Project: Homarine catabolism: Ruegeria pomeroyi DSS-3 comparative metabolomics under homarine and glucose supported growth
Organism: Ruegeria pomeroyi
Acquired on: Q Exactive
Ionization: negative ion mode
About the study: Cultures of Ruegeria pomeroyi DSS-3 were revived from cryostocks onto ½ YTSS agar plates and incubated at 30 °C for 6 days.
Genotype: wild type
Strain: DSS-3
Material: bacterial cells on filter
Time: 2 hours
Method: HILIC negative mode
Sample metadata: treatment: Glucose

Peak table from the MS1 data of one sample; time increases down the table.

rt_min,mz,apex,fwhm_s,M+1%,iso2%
9.15,198.0780,1.1e5,5,-,-
9.15,216.0880,7.2e4,5,-,-
9.15,200.0936,6.2e4,17,-,-
9.15,225.0890,5.4e4,15,-,-
9.15,62.9841,5.1e4,4,-,-
9.15,185.0824,5.1e4,15,-,-
9.15,133.0590,5.0e4,15,-,-
9.15,107.0369,3.7e4,17,-,-
9.16,61.0167,8.0e4,33,-,-
9.16,169.0974,5.8e4,43,-,-
9.16,390.8858,5.2e4,36,-,-
9.16,76.9868,4.1e4,13,-,-
9.16,129.0294,3.4e4,7,-,-
9.18,336.8985,1.0e5,38,29,-
9.20,112.9844,2.8e5,36,-,-
9.20,130.9951,1.4e5,33,-,-
9.20,311.9119,1.0e5,30,-,-
9.23,80.9156,3.6e5,4,-,-
9.23,131.0353,3.5e5,4,-,-
9.23,134.0349,3.2e5,5,-,-
9.23,133.0509,3.0e5,4,-,-
9.23,120.0555,2.5e5,6,-,-
9.23,122.0348,2.4e5,5,-,-
9.23,157.0510,2.0e5,10,-,-
9.23,159.0667,1.9e5,10,-,-
9.23,118.0399,1.8e5,6,-,-
9.23,147.0666,1.7e5,5,-,-
9.23,150.0663,1.6e5,19,-,-
9.23,189.0773,1.3e5,5,-,-
9.23,162.0663,1.2e5,5,-,-
9.23,93.0082,1.1e5,20,-,-
9.23,90.0085,1.1e5,4,-,-
9.23,202.0727,1.0e5,4,-,-
9.23,177.0774,1.0e5,7,-,-
9.23,116.0242,9.8e4,5,-,-
9.23,133.0396,9.7e4,9,-,-
9.23,172.0621,9.6e4,4,-,-
9.23,121.0396,9.6e4,5,-,-
9.23,161.0457,9.5e4,5,-,-
9.23,135.0665,9.2e4,14,-,-
9.23,160.0507,8.8e4,12,-,-
9.23,187.0617,8.5e4,6,-,-
9.23,146.0349,8.4e4,9,-,-
9.23,166.0613,8.2e4,10,-,-
9.23,191.0568,8.1e4,11,-,-
9.23,366.8863,7.8e4,10,-,-
9.23,123.0189,7.5e4,11,-,-
9.23,173.0458,7.3e4,9,-,-
9.23,164.0457,7.3e4,8,-,-
9.23,89.0132,6.9e4,15,-,-
9.23,178.0614,6.6e4,4,-,-
9.23,201.0770,6.6e4,25,-,-
9.23,190.0727,6.5e4,10,-,-
9.23,135.0553,6.0e4,4,-,-
9.23,205.0727,5.9e4,4,-,-
9.23,203.0930,5.7e4,6,-,-
9.23,210.0780,5.7e4,13,-,-
9.23,151.0616,5.5e4,8,-,-
9.23,184.0619,5.2e4,21,-,-
9.23,120.0192,5.0e4,24,-,-
9.23,183.0668,5.0e4,14,-,-
9.23,135.0302,5.0e4,6,-,-
9.23,188.0569,4.6e4,10,-,-
9.23,138.0186,4.5e4,14,-,-
9.23,191.0931,4.4e4,16,-,-
9.23,119.0604,4.2e4,10,-,-
9.23,177.0410,4.0e4,7,-,-
9.23,234.9213,3.9e4,18,-,-
9.26,258.9209,2.1e5,59,-,-
9.26,314.9052,1.8e5,29,-,-
9.26,257.9246,6.4e4,26,-,-
9.26,67.0289,3.3e4,6,-,-
9.28,195.0435,3.4e4,5,-,-
9.29,88.0027,2.9e5,25,-,-
9.29,332.9157,2.9e5,31,-,-
9.29,313.9082,1.1e5,29,-,-
9.29,214.0805,7.5e4,18,-,-
9.31,329.9224,1.7e5,43,-,-
9.35,333.9156,5.9e4,20,-,-
9.35,406.9023,3.9e4,33,-,-
9.37,248.0538,1.5e5,65,-,-
9.37,114.0549,4.7e4,18,-,-
9.42,121.0508,1.4e5,7,-,-
9.42,198.9537,7.1e4,52,-,-
9.42,239.1398,3.5e4,9,-,-
9.42,99.9689,3.4e4,46,-,-
9.43,196.0643,9.8e4,67,-,-
9.43,247.0604,4.5e4,34,-,-
9.43,67.0289,4.2e4,30,-,-
9.43,126.0298,3.4e4,19,-,-
9.45,784.1494,7.0e4,16,32,-
9.45,61.0169,4.6e4,20,-,-
9.45,391.5714,3.8e4,9,-,-
9.46,72.9419,3.4e5,20,-,-
9.46,121.0988,5.2e4,13,-,-
9.48,142.9718,1.2e5,14,-,-
9.49,88.0027,2.9e5,18,-,-
9.49,62.9841,3.8e4,41,-,-
9.51,130.9951,8.6e4,8,-,-
9.51,325.1839,3.5e4,4,-,-
